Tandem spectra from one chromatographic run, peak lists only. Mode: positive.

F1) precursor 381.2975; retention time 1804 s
109.0792[844]
123.1167[423]
137.1183[328]
149.1368[309]
157.1414[363]
179.2166[502]
187.1689[362]
195.1320[490]
205.2587[528]
296.0301[447]
297.1695[344]
305.3631[350]
307.3481[319]
315.3468[830]
321.2902[800]
323.3279[1165]
325.3506[743]
337.0616[583]
339.1427[306]
343.2906[346]
354.4319[1940]
363.3589[10000]

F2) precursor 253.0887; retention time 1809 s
59.0774[1483]
118.0397[522]
123.1176[1016]
128.9162[612]
137.0430[640]
139.0374[595]
165.1754[570]
169.0304[1190]
177.0507[879]
179.1674[721]
183.1904[438]
190.1628[635]
193.0827[4346]
195.0221[2844]
196.1224[729]
197.0988[660]
207.1259[654]
209.1854[793]
211.0149[3997]
217.1097[2578]
235.1325[10000]
236.1514[674]

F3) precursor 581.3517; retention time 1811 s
182.9703[1359]
184.0091[1616]
210.0950[1174]
295.2446[1939]
375.2382[1649]
384.9971[1017]
387.3346[1222]
421.9197[1526]
474.5110[1108]
480.4063[1629]
496.7530[2114]
497.3982[2146]
519.1765[3264]
520.3587[6249]
521.3875[5671]
525.4277[2544]
536.9082[1566]
555.3510[1633]
562.4512[2216]
563.5242[10000]
564.8072[7370]
572.4288[3891]

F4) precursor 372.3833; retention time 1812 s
105.9630[283]
129.0511[208]
247.1922[181]
259.2176[428]
260.2551[410]
283.2882[350]
286.9529[207]
295.2383[175]
296.3710[275]
309.2238[178]
311.3738[520]
312.1192[279]
313.1082[179]
314.0453[183]
315.2422[204]
327.2297[260]
330.2318[237]
354.3255[1411]
355.2077[920]
356.1201[1449]
357.3328[293]
372.3855[10000]

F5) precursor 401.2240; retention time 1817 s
90.1159[164]
113.9396[182]
128.9535[445]
224.9586[157]
239.0065[146]
277.2556[172]
313.7412[176]
345.1614[2281]
345.9330[154]
346.1667[249]
383.3318[537]
401.2238[10000]

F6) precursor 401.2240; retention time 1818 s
163.1884[910]
217.0431[806]
257.2230[1211]
271.3122[1000]
289.2291[677]
299.2412[769]
301.2336[763]
311.3765[1924]
316.1401[768]
341.1174[2434]
343.3539[883]
344.0320[648]
345.1959[8663]
346.2668[658]
355.3979[2671]
357.2337[666]
360.2065[684]
361.3541[675]
369.7998[957]
383.2485[10000]
384.4013[1645]
392.9111[1348]

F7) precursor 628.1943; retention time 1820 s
223.0585[4843]
266.9879[1340]
291.3491[1988]
342.3421[1429]
343.2837[1727]
371.2203[8698]
439.4426[1801]
445.2023[4248]
485.5597[1282]
497.4920[2745]
516.4926[1725]
539.3074[2468]
543.3204[4216]
568.3074[3328]
569.4387[2114]
570.7560[2562]
585.1486[2068]
586.5200[1571]
592.5941[3163]
593.3480[6097]
610.5452[8183]
611.5447[10000]

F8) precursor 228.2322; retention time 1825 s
85.1209[151]
87.0739[132]
88.0923[445]
114.1083[184]
128.1027[1752]
128.9714[753]
135.0829[484]
151.0155[124]
153.0945[205]
155.0710[312]
167.9765[767]
170.1950[1247]
175.1806[353]
183.0128[972]
185.0547[374]
186.0021[1055]
192.1820[653]
193.1689[2377]
203.0510[324]
210.1780[5532]
211.1761[4109]
228.2304[10000]

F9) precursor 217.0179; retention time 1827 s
88.9223[245]
111.1022[226]
123.0929[345]
128.9013[381]
130.0572[775]
135.0262[787]
149.0230[110]
155.0400[5029]
157.0715[4578]
158.0943[133]
158.9964[149]
161.0692[651]
173.0843[10000]
175.0830[392]
176.0369[344]
184.1101[224]
189.0123[120]
199.0676[6426]
200.0215[242]

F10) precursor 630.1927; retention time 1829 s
207.0813[1903]
250.0872[2200]
373.2014[3943]
427.4885[2181]
483.3083[2230]
509.6081[2150]
513.1205[1741]
517.5258[1902]
519.3375[1865]
525.3080[1789]
543.3710[3398]
544.8662[6205]
545.8888[3001]
554.3318[1806]
557.4605[3352]
570.4824[2838]
571.8087[2990]
584.5768[3525]
586.7719[1831]
612.0142[10000]
612.8022[6712]
613.5500[9873]

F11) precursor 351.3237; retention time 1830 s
95.0725[927]
109.1068[722]
137.0917[797]
141.1639[530]
181.1081[782]
183.1864[626]
197.1073[768]
205.1617[1102]
207.2177[1261]
249.2705[1280]
267.1039[1022]
268.9650[794]
273.7023[1279]
281.2977[635]
293.3062[1260]
295.2700[643]
306.3795[531]
309.3722[630]
310.3654[796]
323.3630[550]
333.3484[10000]
334.3857[1946]

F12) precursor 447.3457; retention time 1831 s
85.1062[1978]
99.0183[2399]
141.0579[4471]
181.0500[890]
288.3196[1988]
289.1290[10000]
303.0948[1023]
307.2619[3056]
343.1426[1143]
351.3623[849]
373.1693[742]
387.2641[1671]
389.3692[976]
403.0702[1097]
406.2059[682]
411.2798[1611]
415.4121[768]
429.4282[5672]
430.4109[1613]
431.0909[6898]
431.9741[698]
439.0988[2130]

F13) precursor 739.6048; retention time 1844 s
329.3430[2636]
405.3533[2421]
433.3278[3268]
455.1777[4056]
456.3724[3433]
469.3179[4249]
544.4410[2664]
567.5306[2593]
619.5098[3870]
654.4389[6757]
655.2910[5870]
656.3177[3237]
663.6981[2394]
680.5421[8606]
681.6407[3988]
683.3931[6143]
695.3013[3398]
697.9073[6471]
703.6052[10000]
704.7667[3439]
721.6046[5835]
722.5156[2954]

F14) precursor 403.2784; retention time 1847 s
104.9260[196]
136.9028[1790]
235.2325[114]
284.2893[120]
329.2195[10000]
330.2271[604]
343.3142[128]
344.3534[160]
357.4218[131]
385.2844[932]
386.2119[162]

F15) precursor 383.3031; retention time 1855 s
109.1070[459]
153.1125[419]
192.9848[423]
228.2051[664]
245.0417[371]
247.2620[597]
253.2500[557]
267.2671[479]
271.2857[428]
295.2708[1100]
296.2902[439]
297.2133[448]
309.2843[522]
311.3613[380]
321.3769[374]
323.2708[10000]
324.3702[1439]
327.3275[497]
338.3741[425]
339.2957[448]
347.3849[610]
365.4201[6596]

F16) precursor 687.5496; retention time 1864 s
329.2450[10000]
381.2679[5117]
382.1625[134]
403.3098[1588]
627.5615[199]
629.4634[113]
669.5281[543]
670.6326[131]
671.7815[118]

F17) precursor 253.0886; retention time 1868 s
59.0827[922]
99.0633[328]
123.0815[460]
125.0919[315]
135.0031[268]
137.0650[687]
138.0551[706]
151.0235[574]
155.1342[516]
169.0311[435]
175.2190[325]
177.0500[391]
193.0399[4377]
195.0573[1945]
196.2216[1707]
197.1327[1060]
211.0899[5845]
212.0326[298]
217.2291[1121]
225.1988[486]
235.1649[10000]
236.1368[895]

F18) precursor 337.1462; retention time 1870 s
95.0309[545]
97.0089[536]
99.0854[796]
109.1384[511]
111.0273[854]
137.1799[1066]
151.0573[850]
153.1596[831]
179.1588[856]
181.1084[737]
183.2170[724]
207.1566[927]
209.1761[626]
211.2183[715]
235.2202[569]
277.1965[1643]
279.1239[2434]
281.2819[704]
295.2460[638]
301.3550[1984]
319.2681[10000]
334.2075[573]

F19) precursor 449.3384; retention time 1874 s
123.1210[396]
143.1023[667]
195.1674[447]
279.1333[479]
291.1579[880]
308.2403[448]
309.1562[474]
321.6982[401]
337.2166[868]
369.3937[410]
389.3171[2649]
390.1929[995]
391.2917[1595]
393.4367[482]
403.4374[1760]
405.3956[701]
408.3389[1389]
413.3985[1001]
417.4897[632]
431.4236[10000]
432.4009[1818]
433.1794[659]

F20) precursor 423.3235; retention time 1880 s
137.0115[402]
151.1419[343]
153.0516[342]
235.1257[337]
293.3479[497]
311.1696[402]
319.3506[1071]
335.2704[336]
360.3126[326]
363.3202[1450]
364.2489[360]
365.3146[353]
378.3289[645]
380.9924[344]
382.2755[1970]
387.3584[949]
392.2193[521]
395.3732[337]
405.3496[9648]
406.3546[1577]
414.9793[552]
423.3277[10000]

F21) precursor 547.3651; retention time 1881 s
164.8923[715]
241.0803[736]
263.1164[609]
309.1656[519]
323.1227[517]
361.4082[541]
399.1655[884]
428.4532[498]
447.4580[850]
466.3497[521]
468.7639[501]
471.5342[1128]
473.3205[489]
487.4714[2052]
488.5924[1165]
489.4238[1989]
502.4469[655]
503.4605[945]
504.4104[721]
511.3096[1410]
529.4588[10000]
530.4761[3876]

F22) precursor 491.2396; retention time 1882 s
107.9851[202]
109.0884[193]
109.1014[249]
142.9386[518]
164.9212[415]
169.0260[537]
184.8896[261]
184.9865[987]
206.9770[1195]
207.9750[229]
208.9847[504]
223.9785[881]
224.9790[10000]
296.6776[204]
329.2409[459]
378.1921[535]
379.1944[634]
402.9766[218]
450.9073[238]
487.2077[1111]
489.2239[3772]
491.2399[5938]

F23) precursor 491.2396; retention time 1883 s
111.0411[615]
164.8792[583]
168.8905[853]
184.9479[2097]
206.9695[5237]
323.2595[554]
351.0208[752]
371.3239[675]
375.4648[940]
389.4535[1166]
401.4085[547]
431.3516[2330]
432.6520[1358]
433.4268[3129]
434.4573[3435]
435.3914[9332]
455.4235[1198]
473.4015[10000]
474.3986[1672]
482.7807[1082]
485.7632[614]
489.2286[4531]

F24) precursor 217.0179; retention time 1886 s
88.9266[503]
114.8722[1443]
119.0538[663]
121.0315[103]
125.0943[732]
128.9799[760]
130.0674[267]
133.0873[188]
147.0439[517]
154.9743[6260]
155.8801[154]
157.0825[7412]
157.9621[791]
173.0905[9888]
175.1454[2147]
187.2357[248]
190.0652[238]
194.0189[302]
199.0992[10000]
200.1138[141]

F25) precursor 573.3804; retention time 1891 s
267.1116[4408]
275.1358[1692]
286.3184[1641]
287.3052[2226]
379.2871[3383]
383.1783[1993]
432.9103[2209]
452.5118[5532]
485.0642[4794]
486.1711[1735]
488.3418[2262]
489.1773[2312]
499.4618[3893]
509.5122[1725]
513.3668[6961]
514.2174[2573]
515.3986[6067]
516.2690[2827]
538.4101[2173]
554.6218[3647]
555.6121[10000]
556.6520[6509]

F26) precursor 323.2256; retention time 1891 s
95.0850[142]
104.8483[78]
109.1010[119]
121.0098[83]
123.1154[81]
193.1590[80]
244.9801[68]
264.9892[150]
323.2254[10000]

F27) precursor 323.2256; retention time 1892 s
151.1638[652]
179.2101[767]
193.2207[895]
209.2197[1157]
212.1448[460]
221.1921[584]
225.1791[465]
232.2477[532]
235.1473[826]
236.2682[964]
239.3016[822]
251.2337[558]
263.2422[2213]
264.0991[656]
265.1448[709]
266.1750[549]
267.3171[561]
281.2203[932]
287.2361[1933]
305.3471[10000]
306.3116[1710]
307.3310[1083]

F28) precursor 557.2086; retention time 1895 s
183.1630[1311]
340.1052[1403]
472.3460[751]
497.4405[248]
499.1930[163]
511.1836[141]
513.3535[138]
537.7056[119]
538.7451[666]
540.1447[10000]

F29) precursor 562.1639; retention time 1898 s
270.3359[848]
361.4203[4627]
362.3128[1808]
399.4857[588]
421.4864[2202]
443.3804[841]
445.2540[900]
461.5226[807]
474.5503[683]
475.4474[582]
476.3326[1114]
500.5889[604]
501.7261[1917]
502.5937[927]
504.4344[940]
516.4271[5212]
517.4911[9423]
526.4313[584]
530.6808[741]
543.6132[2011]
544.4892[10000]
545.3807[840]

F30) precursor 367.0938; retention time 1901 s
95.0479[540]
109.0293[581]
123.0904[492]
139.0960[597]
167.1066[573]
173.1011[551]
205.1924[654]
227.1772[836]
237.2925[577]
239.2195[845]
275.2602[1208]
307.1954[1593]
308.9305[6860]
310.1464[629]
311.1590[1454]
331.2779[2316]
332.3592[480]
335.2188[499]
339.2733[1004]
340.0461[2208]
349.3127[10000]
350.2782[1147]

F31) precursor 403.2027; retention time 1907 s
193.0876[121]
195.1201[136]
283.3471[349]
291.1842[318]
319.1557[238]
321.0428[163]
329.2845[724]
335.2567[114]
343.2932[200]
345.0558[127]
346.3653[224]
347.1727[10000]
348.1787[1076]
357.3916[223]
358.1917[116]
361.3795[207]
366.7696[166]
367.4268[106]
368.2737[108]
385.3719[1389]
386.3569[499]
393.8914[110]

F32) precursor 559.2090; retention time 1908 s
149.0145[342]
183.2073[856]
340.1777[729]
342.2545[1234]
343.7585[434]
353.2877[486]
456.4382[576]
475.3626[1473]
495.9745[401]
497.3484[887]
499.4087[2302]
500.1344[435]
501.3820[1152]
514.7640[327]
515.5499[328]
516.9113[421]
519.2149[739]
523.6187[323]
524.2534[740]
541.4958[4812]
542.2721[10000]
551.3899[406]

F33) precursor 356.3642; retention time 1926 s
123.0649[533]
144.1043[418]
161.1740[538]
235.9480[609]
241.2271[477]
245.2295[644]
256.2021[770]
267.1581[547]
268.1615[470]
271.1042[689]
272.1702[615]
283.2446[910]
284.2260[1136]
295.2597[2729]
296.3012[876]
297.2566[825]
300.3303[724]
311.3414[1516]
313.1241[440]
320.2756[812]
326.3187[1875]
338.3846[10000]

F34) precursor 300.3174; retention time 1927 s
135.0192[525]
173.1706[458]
174.8989[529]
177.2240[1360]
198.8761[438]
200.1276[567]
205.2151[513]
255.1539[1673]
257.0788[1090]
258.2201[652]
259.0888[836]
265.1724[675]
273.3310[847]
282.2259[8940]
283.2314[10000]

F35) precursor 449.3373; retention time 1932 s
195.0463[404]
284.9873[390]
290.1895[646]
291.0959[440]
309.3619[601]
329.2272[867]
351.3543[793]
364.1179[395]
365.1646[437]
375.3516[620]
389.3045[1224]
390.0672[475]
391.3920[2054]
393.2478[441]
404.3716[754]
407.3137[444]
413.4348[574]
420.2697[365]
431.3635[10000]
432.4042[804]
433.2535[568]
438.4799[426]

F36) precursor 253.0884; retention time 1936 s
109.1102[343]
111.0521[303]
113.1426[381]
128.9637[975]
137.1184[1035]
138.0539[297]
141.0767[364]
151.1211[566]
161.1162[348]
168.9639[909]
176.2180[335]
177.1218[500]
178.1464[602]
193.0401[2917]
195.0987[1119]
196.2054[640]
211.1112[5239]
217.1302[2739]
217.7673[540]
225.2747[467]
235.2167[10000]
236.2705[1278]

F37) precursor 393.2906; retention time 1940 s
71.0510[2021]
72.0655[635]
112.9593[3337]
114.0333[1572]
148.9583[7744]
149.9147[8179]
150.9549[5312]
167.0665[1824]
167.9798[1142]
169.0341[1633]
260.9025[1030]
262.1604[1277]
263.1631[1248]
279.2115[1583]
280.1764[6240]
281.1506[10000]
327.3988[648]
333.3484[416]
335.3268[1669]
351.3326[615]
375.3668[5796]
376.3409[1802]

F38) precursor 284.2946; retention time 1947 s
95.0432[625]
110.1029[489]
139.0843[578]
151.1942[389]
178.1960[369]
187.1111[394]
193.0388[650]
195.1335[904]
197.1992[1075]
200.1165[865]
206.0952[335]
211.2154[729]
213.2423[654]
223.1404[891]
224.1544[777]
225.0438[544]
227.1478[476]
239.1700[2648]
243.0396[415]
250.7526[388]
266.2169[4654]
267.2411[10000]

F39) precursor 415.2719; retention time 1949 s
171.0049[319]
172.0087[96]
189.0159[574]
190.0191[265]
191.0216[77]
301.1413[1420]
302.1446[3317]
303.1469[1198]
415.2723[10000]

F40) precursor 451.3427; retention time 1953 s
179.1707[559]
225.0294[838]
261.0964[724]
267.3332[603]
309.2845[666]
323.2076[1146]
359.3414[714]
367.0283[3005]
377.3879[865]
387.3411[605]
391.4783[2263]
392.6967[685]
393.4247[1396]
394.4156[922]
405.3288[975]
407.1539[1091]
410.4398[656]
415.3823[2280]
433.4290[10000]
434.4113[1920]
436.8087[1312]
442.8937[721]

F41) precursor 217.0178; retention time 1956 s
83.0500[311]
85.0892[113]
111.0710[258]
115.1071[288]
119.1206[119]
129.0522[763]
130.0877[601]
131.0068[129]
147.1566[701]
155.0716[7666]
155.9487[319]
157.1022[5718]
173.1343[10000]
175.1339[1437]
189.1817[673]
199.1139[6440]

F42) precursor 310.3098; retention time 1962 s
95.0269[569]
97.1084[1241]
111.1058[797]
127.1717[614]
142.1111[545]
153.0940[602]
156.1036[1629]
166.0708[635]
170.1592[2185]
179.0580[911]
184.1001[3349]
198.0841[3155]
212.1828[6841]
226.1489[6955]
239.2673[746]
240.2336[10000]
250.0991[1154]
254.2990[9256]
268.3310[2232]
282.0818[563]
292.2522[5205]
293.3148[5380]

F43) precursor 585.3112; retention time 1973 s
268.1255[1216]
305.2663[1567]
313.1702[1042]
325.6794[1053]
381.1431[968]
393.2567[1226]
413.3114[1141]
431.4981[1027]
459.3891[938]
473.4211[2366]
497.4026[2138]
501.1206[2109]
523.4800[1166]
525.3223[3172]
526.1847[2460]
527.0938[4184]
529.5980[983]
543.0264[1606]
556.2815[3031]
567.5482[6752]
568.4478[10000]
569.3990[1061]

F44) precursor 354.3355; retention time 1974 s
88.0808[4823]
103.1222[10000]
105.0723[506]
175.1598[6461]
192.1875[560]
206.2121[753]
211.2176[559]
222.2512[551]
264.1806[596]
267.1101[2743]
269.0886[1288]
271.3254[1087]
277.2264[551]
278.1331[574]
285.1220[1472]
292.1139[431]
294.2581[479]
312.1736[664]
319.2864[782]
325.3970[573]
327.3819[905]
337.3542[4043]

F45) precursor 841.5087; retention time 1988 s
208.0490[303]
499.4825[151]
507.5513[173]
508.3090[134]
538.3485[137]
581.6127[10000]
606.1658[208]
634.9359[592]
648.8064[204]
655.8058[297]
656.7134[1595]
711.4593[218]
725.5288[157]
753.6088[154]
755.8458[188]
756.4940[476]
779.0968[199]
780.4877[161]
783.0129[221]
783.8120[386]
813.2988[184]
823.8309[1001]

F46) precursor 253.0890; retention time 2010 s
59.0401[818]
99.0037[793]
123.0783[799]
128.8869[1011]
135.1455[381]
137.1330[495]
138.1391[735]
141.1207[522]
151.0934[961]
169.0573[1097]
178.1856[343]
189.2138[440]
193.0827[3979]
194.9950[1340]
196.1826[557]
207.1521[1356]
210.1822[714]
211.0385[9370]
212.0786[336]
217.1256[941]
235.2095[10000]
245.1755[349]

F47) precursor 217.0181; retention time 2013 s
74.0677[229]
89.0717[219]
111.0482[1770]
114.0966[1074]
114.9381[323]
128.9935[1362]
129.9895[1493]
131.0788[404]
147.0437[659]
155.0198[7827]
157.0650[9272]
158.1501[1326]
159.0344[434]
173.0677[9731]
175.1448[2426]
189.1810[1763]
198.1406[526]
199.0180[10000]
200.0667[1138]

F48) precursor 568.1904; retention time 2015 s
128.9245[253]
161.9912[217]
309.2084[337]
371.1672[3037]
464.3041[302]
483.3128[624]
493.5209[302]
507.4125[1135]
508.4716[271]
509.1410[312]
510.5058[290]
512.4183[234]
519.1365[10000]
522.7122[268]
523.6224[736]
532.5765[200]
533.5114[204]
537.2377[250]
549.5331[745]
550.6830[1283]
551.5245[1954]
559.2185[458]

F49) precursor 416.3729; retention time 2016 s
139.0986[303]
153.0648[311]
156.0179[311]
175.1717[329]
213.0963[360]
271.2702[298]
295.1057[763]
330.9529[341]
332.0799[745]
339.2514[610]
357.1255[565]
369.3278[290]
371.3199[10000]
372.0264[281]
373.1144[435]
374.2971[679]
380.0808[283]
381.3247[707]
397.6671[365]
398.4492[2318]
399.3051[4158]
407.7658[529]

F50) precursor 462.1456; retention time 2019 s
209.0677[448]
270.2788[560]
292.2440[780]
305.1454[1163]
312.3292[494]
327.0607[633]
332.3623[1113]
343.4246[648]
351.0099[953]
377.0810[1064]
378.1402[461]
398.4445[478]
402.3889[1613]
404.2951[1041]
405.1245[721]
416.2981[763]
427.3723[824]
443.4576[2447]
445.2112[10000]
446.3639[1101]
447.7891[1092]
453.4368[2215]

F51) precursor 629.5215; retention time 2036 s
100.0896[82]
128.9532[162]
163.8540[98]
217.1616[86]
277.0496[85]
332.8170[95]
335.6576[90]
363.2752[118]
431.3365[1887]
449.7625[98]
461.3372[215]
475.3991[880]
476.4102[132]
487.3977[312]
517.3973[3621]
539.0316[97]
543.4623[718]
565.3159[104]
629.5197[10000]

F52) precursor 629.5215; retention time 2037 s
342.4064[149]
363.3371[169]
364.3375[473]
431.4002[1716]
444.3900[212]
461.4482[483]
475.4945[997]
476.4931[752]
487.5445[542]
488.4897[280]
517.4821[10000]
518.4961[4788]
528.6005[145]
543.5270[2009]
544.5569[483]
573.6193[175]
599.8193[146]
611.6105[233]
612.5956[514]
613.6691[182]
614.6402[163]
620.7766[282]

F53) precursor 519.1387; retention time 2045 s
281.0889[2159]
299.2455[1344]
366.3213[1212]
407.3525[739]
434.1034[1918]
435.2475[1184]
437.5338[854]
445.4750[709]
455.3832[983]
457.3828[2021]
459.4130[1647]
461.0836[1432]
473.5772[890]
476.4002[1014]
482.6502[765]
483.5385[1328]
500.4322[753]
501.4334[5532]
503.1192[10000]
510.3911[781]
511.4672[1064]
513.7753[1846]

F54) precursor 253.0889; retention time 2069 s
81.0191[395]
97.1340[373]
111.1105[381]
127.0891[408]
128.9520[1082]
137.1512[1016]
151.0829[1057]
154.0321[337]
165.0970[1354]
168.9704[1443]
179.1648[1098]
192.8300[3970]
195.1515[2159]
196.2512[637]
197.1722[611]
207.2029[456]
209.1847[550]
211.0556[5195]
234.1682[306]
235.1757[10000]
236.1930[1174]
237.0248[336]

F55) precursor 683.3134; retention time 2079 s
207.0461[144]
221.1821[145]
253.1397[298]
369.1354[228]
379.3362[143]
416.0045[240]
429.2889[1300]
451.2719[259]
513.1672[331]
522.1804[145]
541.2559[179]
563.2960[205]
569.4066[262]
598.8997[442]
601.1885[169]
625.4822[271]
639.9504[215]
642.3480[282]
644.6707[272]
656.5295[155]
665.2017[1552]
666.3002[10000]

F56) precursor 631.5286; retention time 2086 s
431.3395[92]
432.3400[364]
433.3424[250]
475.3997[72]
476.4007[171]
477.4038[161]
517.3989[155]
518.4003[920]
519.4025[1489]
544.4677[133]
545.4695[254]
562.7843[50]
616.5098[91]
631.5286[10000]

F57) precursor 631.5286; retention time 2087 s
365.2719[453]
431.3499[505]
432.3446[1628]
433.3092[2004]
462.3788[238]
463.4326[553]
475.4765[261]
476.4237[568]
477.4989[879]
488.5377[378]
489.4398[753]
501.4435[236]
517.4108[1123]
518.4081[6245]
519.4287[10000]
520.4516[519]
544.4754[880]
545.4705[1738]
557.5093[219]
574.5598[178]
613.5212[537]
614.4880[186]

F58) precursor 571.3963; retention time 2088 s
217.0918[824]
265.2144[841]
441.2545[1025]
443.3073[784]
454.1590[1053]
464.9602[1032]
477.2791[1398]
486.0779[1416]
487.2562[2666]
493.4982[1162]
511.2285[1037]
512.3975[1446]
513.2711[1132]
514.1600[1007]
530.1392[806]
536.4560[1117]
549.5800[1864]
553.4479[10000]
554.4487[3689]
560.5913[787]
563.0881[5043]
563.7252[1021]

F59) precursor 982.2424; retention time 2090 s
276.3022[222]
340.0068[2338]
340.9868[159]
580.3724[560]
590.3150[234]
607.2342[286]
608.3192[10000]
620.6396[150]
626.2017[3796]
629.8901[443]
718.3719[219]
728.2799[172]
772.8712[168]
800.0400[194]
862.7184[326]
881.8325[145]
896.9402[145]
897.6411[595]
938.3854[156]
939.8051[546]
964.0000[469]
965.2562[529]

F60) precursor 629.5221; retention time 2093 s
363.2744[167]
364.2824[78]
388.2825[65]
431.3372[1893]
444.3458[72]
461.3353[266]
475.4000[799]
487.3996[277]
500.4071[103]
517.3980[3682]
543.4620[787]
555.4638[67]
556.4709[80]
557.4780[113]
614.5004[175]
629.5234[10000]

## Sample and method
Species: Homo sapiens
MS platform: LTQ Orbitrap Velos
Sample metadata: material: Calu-3 2B4 cells; time: 0 hours; treatment: MERS-CoV expressing RFP infection; method: lipidomics, positive mode
Data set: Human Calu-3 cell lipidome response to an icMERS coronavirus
